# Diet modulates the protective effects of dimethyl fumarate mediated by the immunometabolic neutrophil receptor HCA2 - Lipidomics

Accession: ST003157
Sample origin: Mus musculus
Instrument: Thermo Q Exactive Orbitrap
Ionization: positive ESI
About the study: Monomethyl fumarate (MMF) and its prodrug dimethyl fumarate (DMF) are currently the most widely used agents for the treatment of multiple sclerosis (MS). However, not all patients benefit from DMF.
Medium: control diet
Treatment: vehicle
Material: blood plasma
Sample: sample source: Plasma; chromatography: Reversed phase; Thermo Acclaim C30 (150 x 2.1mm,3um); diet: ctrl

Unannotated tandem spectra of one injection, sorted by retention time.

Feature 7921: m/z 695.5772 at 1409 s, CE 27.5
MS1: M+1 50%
33-100%: 91.9501 327.2299 695.5731
8-33%: 128.8283

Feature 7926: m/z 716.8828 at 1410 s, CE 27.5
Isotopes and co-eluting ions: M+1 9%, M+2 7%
33-100%: 91.9524 226.9518 240.9680 334.2764 391.1324
8-33%: 64.9902 68.9523 77.0318 329.8245

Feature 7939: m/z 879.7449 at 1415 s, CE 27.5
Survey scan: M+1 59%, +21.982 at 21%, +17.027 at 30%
33-100%: 91.9538 879.7447
8-33%: 91.9476 139.9721 143.9294 184.1852 597.4825 623.5106 771.0557 775.8158

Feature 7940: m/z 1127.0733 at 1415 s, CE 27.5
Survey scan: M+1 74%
33-100%: 83.0857 89.9832 91.9525 95.0861 109.1012 116.8563 123.1174 206.0435 575.5100 610.6138 636.3406 695.3832 829.7932 853.7875 872.8339
8-33%: 217.0710

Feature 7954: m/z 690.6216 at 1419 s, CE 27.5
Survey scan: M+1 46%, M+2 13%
33-100%: 91.9508 190.8764 326.3088 330.3646 423.4727 522.7417

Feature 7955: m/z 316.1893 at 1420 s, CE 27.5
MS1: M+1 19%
33-100%: 316.1894
0-8%: 91.9502 99.0508 156.8167 256.2639

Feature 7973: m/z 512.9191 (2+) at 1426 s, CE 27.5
33-100%: 72.3494 91.9520 93.9110 97.7537 101.4386 210.3804 238.0353 240.9685 246.1926 280.3995 448.4472 481.2037 536.4488 913.8026

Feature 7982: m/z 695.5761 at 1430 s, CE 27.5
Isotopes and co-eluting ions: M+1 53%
33-100%: 91.9487 91.9545 327.2311 695.5727
8-33%: 63.0257 66.0413 73.0286 152.8986

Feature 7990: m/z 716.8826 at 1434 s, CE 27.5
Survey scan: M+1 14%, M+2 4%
33-100%: 91.9519 226.9517
8-33%: 129.1680 162.1583 572.3448 605.3290

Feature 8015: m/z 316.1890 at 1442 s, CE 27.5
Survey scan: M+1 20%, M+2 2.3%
33-100%: 316.1894
0-8%: 91.9536 191.8586 244.1429 245.0491 260.1251

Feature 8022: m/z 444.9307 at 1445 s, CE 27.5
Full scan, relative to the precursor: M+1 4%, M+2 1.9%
33-100%: 91.9513 130.1551 314.9331 353.2990

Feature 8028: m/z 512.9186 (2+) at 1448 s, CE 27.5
33-100%: 89.0604 91.9494 96.8355 201.3520 244.5551 545.2321 569.8647 737.9456

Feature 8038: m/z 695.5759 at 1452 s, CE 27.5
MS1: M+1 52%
33-100%: 91.9489 327.2308 695.5727
8-33%: 62.9565 89.8724 458.1520 544.2284

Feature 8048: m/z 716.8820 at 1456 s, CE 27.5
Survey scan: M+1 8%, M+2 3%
33-100%: 91.9506 226.9525 240.9680
8-33%: 74.9813 81.0536 223.2803 287.8892 401.6975 461.6808

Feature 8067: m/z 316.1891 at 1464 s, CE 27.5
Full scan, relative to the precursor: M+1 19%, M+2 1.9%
33-100%: 316.1893
8-33%: 91.9529
0-8%: 91.9477 101.0789 256.2640 260.1274

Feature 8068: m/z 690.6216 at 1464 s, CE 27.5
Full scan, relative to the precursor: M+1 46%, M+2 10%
33-100%: 91.9531 123.4812 167.6361 287.8687
8-33%: 55.1592 105.8741

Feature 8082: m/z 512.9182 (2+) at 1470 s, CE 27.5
33-100%: 86.6453 91.9522 95.8734 115.7982 116.0397 119.3308 193.7953 199.9286 226.9525 835.8712

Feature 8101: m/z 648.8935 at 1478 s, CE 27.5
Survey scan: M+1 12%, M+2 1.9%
33-100%: 91.9510 240.9682 565.7102
8-33%: 58.0396 74.0504 77.0871 226.9519 307.3639 355.2856

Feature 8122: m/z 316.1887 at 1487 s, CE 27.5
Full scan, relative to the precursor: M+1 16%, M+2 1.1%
33-100%: 316.1891
0-8%: 66.9747 72.9609 91.9512 256.2637 260.1256

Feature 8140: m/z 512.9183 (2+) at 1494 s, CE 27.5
33-100%: 79.9228 85.6838 91.9492 91.9546 125.1115 219.4291 263.7960 473.7958 626.3359 798.7186 830.1932

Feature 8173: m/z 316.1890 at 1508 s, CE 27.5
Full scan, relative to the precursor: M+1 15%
33-100%: 316.1891
0-8%: 67.0221 91.9502 256.2653 260.1266

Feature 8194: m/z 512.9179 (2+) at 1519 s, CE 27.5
33-100%: 85.2342 91.9512 93.2211 104.6946 113.1929 117.4896 147.1509 203.4863 279.5318 302.5000 659.8460 768.1227 804.0510

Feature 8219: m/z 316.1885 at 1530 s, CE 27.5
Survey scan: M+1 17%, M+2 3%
33-100%: 316.1895
0-8%: 91.9533 163.8736 256.2643

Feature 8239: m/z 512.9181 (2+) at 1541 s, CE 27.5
33-100%: 74.7654 77.2969 84.5147 91.9501 103.7651 209.2703 213.0251 359.4799 433.1507 966.0129

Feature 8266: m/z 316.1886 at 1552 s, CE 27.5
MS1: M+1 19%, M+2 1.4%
33-100%: 316.1891
0-8%: 91.9521 117.0646 256.2628 260.1266

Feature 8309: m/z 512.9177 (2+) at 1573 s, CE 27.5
33-100%: 86.2456 91.9502 104.9459 110.8535 188.1768 247.4982 264.4514 287.3207 345.8628 351.6470 380.1852 561.7714 612.8331 962.5734

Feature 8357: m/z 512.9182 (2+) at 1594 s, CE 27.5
33-100%: 91.9526 120.2823 122.8262 381.5921 657.3846 708.1137

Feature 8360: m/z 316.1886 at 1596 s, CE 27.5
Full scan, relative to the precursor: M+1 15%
33-100%: 316.1894
0-8%: 91.9489 100.0858 256.2650 257.0242 258.2596 260.1263

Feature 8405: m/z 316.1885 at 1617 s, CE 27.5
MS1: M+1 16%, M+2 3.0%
33-100%: 316.1892
0-8%: 91.9488 91.9538 98.8887 103.8912 244.1450 256.2643 281.1222

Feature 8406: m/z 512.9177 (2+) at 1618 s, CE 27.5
33-100%: 91.9517 356.1317 520.5917 742.0983
8-33%: 71.5894 100.0355 298.5824 326.6315 362.8542

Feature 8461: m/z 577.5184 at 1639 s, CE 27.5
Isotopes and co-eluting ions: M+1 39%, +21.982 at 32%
33-100%: 91.9484 91.9543 93.0370
8-33%: 50.0795 64.0518 112.0976 327.3573 401.2060 460.7304

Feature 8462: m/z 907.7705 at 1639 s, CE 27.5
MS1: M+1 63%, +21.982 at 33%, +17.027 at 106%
33-100%: 91.9476 91.9539 515.5007 548.9052 726.6284

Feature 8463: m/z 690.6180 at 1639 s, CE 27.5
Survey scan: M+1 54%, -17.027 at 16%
33-100%: 91.9497 191.0873 193.9214 359.0170 475.3105

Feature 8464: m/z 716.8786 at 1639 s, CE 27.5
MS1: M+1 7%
33-100%: 91.9508 226.9532 240.9677 543.5233
8-33%: 237.2840 499.4653 583.4995

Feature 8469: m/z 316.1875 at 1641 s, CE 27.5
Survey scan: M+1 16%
33-100%: 316.1897
0-8%: 91.9513 132.9316 256.2645 260.1257

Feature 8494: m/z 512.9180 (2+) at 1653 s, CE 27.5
33-100%: 82.2289 91.9525 125.4630 125.6308 130.0496 135.1954 172.9803 264.3009 295.9560 464.1103 543.7117 613.4254 837.6703

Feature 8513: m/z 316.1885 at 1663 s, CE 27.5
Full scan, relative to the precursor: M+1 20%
33-100%: 316.1894
0-8%: 91.9512 224.8259 256.2649 296.1806

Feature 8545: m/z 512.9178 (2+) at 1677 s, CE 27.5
33-100%: 71.4370 91.9489 91.9538 176.9893 189.5995 204.7196 278.7530 291.7310 354.1221 419.1565 779.2720 816.9702 820.8857 886.0446

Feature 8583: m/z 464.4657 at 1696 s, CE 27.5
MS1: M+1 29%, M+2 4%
33-100%: 464.4663
8-33%: 91.9527 405.3368
0-8%: 69.0559 110.0685 244.1160 373.4251

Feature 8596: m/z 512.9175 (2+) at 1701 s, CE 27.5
33-100%: 90.5086 91.9528 103.9478 167.0163 221.7220 240.9686 335.0111 415.2316 462.4519 565.7879 613.8002 627.5439 812.1097
